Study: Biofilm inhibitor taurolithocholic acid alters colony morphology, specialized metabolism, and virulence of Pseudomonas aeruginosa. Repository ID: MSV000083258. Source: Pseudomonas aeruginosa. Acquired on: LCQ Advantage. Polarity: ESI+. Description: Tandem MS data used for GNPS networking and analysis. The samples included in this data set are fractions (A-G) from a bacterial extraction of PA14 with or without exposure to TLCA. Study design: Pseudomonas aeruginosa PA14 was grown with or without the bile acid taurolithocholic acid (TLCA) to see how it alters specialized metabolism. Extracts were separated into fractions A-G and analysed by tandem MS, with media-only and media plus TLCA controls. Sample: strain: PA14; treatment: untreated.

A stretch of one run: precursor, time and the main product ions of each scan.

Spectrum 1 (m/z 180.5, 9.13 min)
<83.0, 14>
<104.8, 64>
<122.8, 27>
<148.5, 12>
<149.6, 16>
<150.9, 13>
<161.8, 18>
<162.7, 100>
<166.6, 13>
<180.9, 26>

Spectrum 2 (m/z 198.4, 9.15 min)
<99.4, 49>
<108.9, 30>
<113.8, 40>
<142.8, 46>
<154.8, 70>
<166.6, 92>
<171.1, 17>
<180.0, 100>
<184.5, 36>

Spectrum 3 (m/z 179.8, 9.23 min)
<104.6, 21>
<134.6, 10>
<140.4, 13>
<149.7, 9>
<150.7, 32>
<161.1, 20>
<162.7, 100>
<164.6, 8>
<165.7, 14>
<180.0, 13>

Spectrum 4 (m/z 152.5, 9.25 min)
<92.5, 6>
<94.8, 4>
<120.5, 6>
<125.0, 20>
<133.8, 25>
<134.7, 100>
<136.1, 6>
<152.3, 9>

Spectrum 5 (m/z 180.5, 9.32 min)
<104.8, 9>
<105.9, 8>
<117.6, 8>
<120.6, 9>
<148.8, 33>
<162.1, 14>
<162.8, 100>
<165.4, 14>
<166.5, 13>
<180.9, 8>

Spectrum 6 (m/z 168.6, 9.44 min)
<70.6, 11>
<92.9, 8>
<106.8, 19>
<122.8, 15>
<123.8, 11>
<136.9, 68>
<141.1, 19>
<150.7, 100>
<154.5, 29>
<168.8, 8>

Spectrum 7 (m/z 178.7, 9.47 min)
<58.7, 31>
<104.9, 45>
<122.9, 40>
<132.8, 20>
<146.7, 26>
<148.6, 22>
<150.5, 100>
<161.0, 10>
<164.7, 18>
<178.7, 14>

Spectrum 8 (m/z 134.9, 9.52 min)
<44.4, 34>
<56.9, 14>
<72.6, 68>
<88.7, 100>
<92.5, 22>
<102.6, 32>
<106.8, 12>
<116.7, 78>
<124.6, 12>
<134.8, 20>

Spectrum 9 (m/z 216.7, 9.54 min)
<110.7, 27>
<115.7, 9>
<154.9, 8>
<156.4, 9>
<180.6, 12>
<198.7, 100>
<200.4, 8>
<202.3, 26>
<206.7, 11>
<216.9, 10>

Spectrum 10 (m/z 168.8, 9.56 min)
<94.8, 6>
<105.8, 5>
<106.8, 6>
<108.2, 11>
<122.6, 26>
<136.6, 8>
<137.4, 14>
<146.6, 5>
<150.7, 100>
<168.7, 15>

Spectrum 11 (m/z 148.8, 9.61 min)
<72.2, 8>
<104.9, 13>
<106.6, 10>
<116.6, 100>
<120.6, 6>
<129.7, 6>
<130.7, 40>
<134.3, 79>
<138.2, 17>
<148.9, 84>

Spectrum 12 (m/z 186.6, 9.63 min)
<93.3, 7>
<122.7, 19>
<142.8, 16>
<153.8, 28>
<154.6, 11>
<168.6, 49>
<171.4, 100>
<172.6, 32>
<181.0, 28>
<186.8, 12>

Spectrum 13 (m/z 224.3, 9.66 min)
<111.5, 30>
<162.7, 18>
<177.9, 21>
<181.6, 15>
<191.6, 100>
<195.6, 19>
<205.0, 43>
<206.8, 21>
<210.3, 31>
<224.7, 19>

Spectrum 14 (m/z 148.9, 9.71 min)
<73.2, 5>
<101.7, 24>
<115.7, 14>
<116.6, 73>
<120.9, 31>
<129.6, 4>
<130.6, 10>
<134.5, 58>
<138.4, 5>
<148.9, 100>

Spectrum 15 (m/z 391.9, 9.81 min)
<112.3, 6>
<148.9, 100>
<149.9, 10>
<166.7, 33>
<259.9, 11>
<260.6, 24>
<278.1, 14>
<278.7, 77>
<279.7, 18>
<384.2, 5>

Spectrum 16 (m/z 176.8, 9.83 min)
<100.4, 9>
<130.8, 95>
<140.9, 8>
<146.1, 11>
<148.5, 57>
<149.1, 8>
<158.8, 59>
<162.5, 7>
<167.6, 9>
<176.6, 100>

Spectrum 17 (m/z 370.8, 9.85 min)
<176.7, 10>
<206.5, 18>
<239.5, 13>
<272.3, 9>
<284.7, 27>
<323.5, 55>
<326.4, 11>
<342.2, 26>
<354.8, 100>
<356.6, 22>

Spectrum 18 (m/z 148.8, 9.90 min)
<101.6, 6>
<106.7, 7>
<116.0, 12>
<116.6, 100>
<120.5, 15>
<129.7, 5>
<130.6, 14>
<134.4, 49>
<136.5, 6>
<148.9, 87>

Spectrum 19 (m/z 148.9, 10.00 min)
<102.0, 8>
<102.7, 9>
<115.9, 12>
<116.6, 68>
<120.6, 12>
<129.9, 11>
<130.8, 13>
<133.8, 12>
<134.4, 28>
<149.0, 100>

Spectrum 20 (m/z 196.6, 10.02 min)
<126.9, 10>
<133.7, 11>
<140.9, 8>
<151.9, 8>
<154.6, 10>
<163.7, 100>
<164.8, 26>
<178.8, 48>
<181.3, 98>
<185.8, 8>

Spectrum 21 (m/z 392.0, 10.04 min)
<148.9, 92>
<149.9, 4>
<166.7, 48>
<167.8, 6>
<260.4, 45>
<278.7, 100>
<279.6, 17>

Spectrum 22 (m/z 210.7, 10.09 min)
<72.6, 6>
<122.9, 6>
<133.0, 5>
<148.9, 100>
<164.3, 10>
<182.9, 5>
<191.7, 5>
<192.7, 65>
<210.9, 13>

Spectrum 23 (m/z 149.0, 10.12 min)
<100.6, 8>
<116.6, 100>
<120.8, 6>
<129.5, 6>
<134.6, 45>
<136.8, 8>
<143.6, 6>
<148.9, 44>

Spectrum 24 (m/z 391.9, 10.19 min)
<112.5, 6>
<148.9, 100>
<166.7, 48>
<167.6, 4>
<260.4, 35>
<278.6, 91>
<279.6, 11>

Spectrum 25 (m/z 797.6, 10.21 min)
<669.0, 42>
<719.2, 4>
<739.4, 100>
<797.2, 31>

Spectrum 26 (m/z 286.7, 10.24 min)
<149.5, 41>
<193.9, 4>
<211.0, 63>
<235.4, 18>
<236.3, 88>
<240.5, 18>
<256.3, 100>
<268.0, 45>
<269.0, 40>
<287.0, 39>

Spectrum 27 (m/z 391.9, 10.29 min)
<112.6, 5>
<148.9, 100>
<149.8, 7>
<166.7, 47>
<260.3, 34>
<278.0, 7>
<278.7, 68>

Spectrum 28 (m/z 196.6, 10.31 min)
<104.7, 5>
<136.8, 4>
<160.1, 8>
<163.5, 100>
<164.8, 18>
<168.6, 14>
<177.7, 7>
<180.0, 11>
<180.8, 8>
<181.5, 12>

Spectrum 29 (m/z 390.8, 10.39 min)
<148.9, 100>
<166.7, 45>
<260.4, 17>
<278.7, 83>

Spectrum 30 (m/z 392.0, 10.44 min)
<112.3, 5>
<148.9, 100>
<166.7, 43>
<259.3, 4>
<260.4, 36>
<278.7, 93>
<279.7, 6>
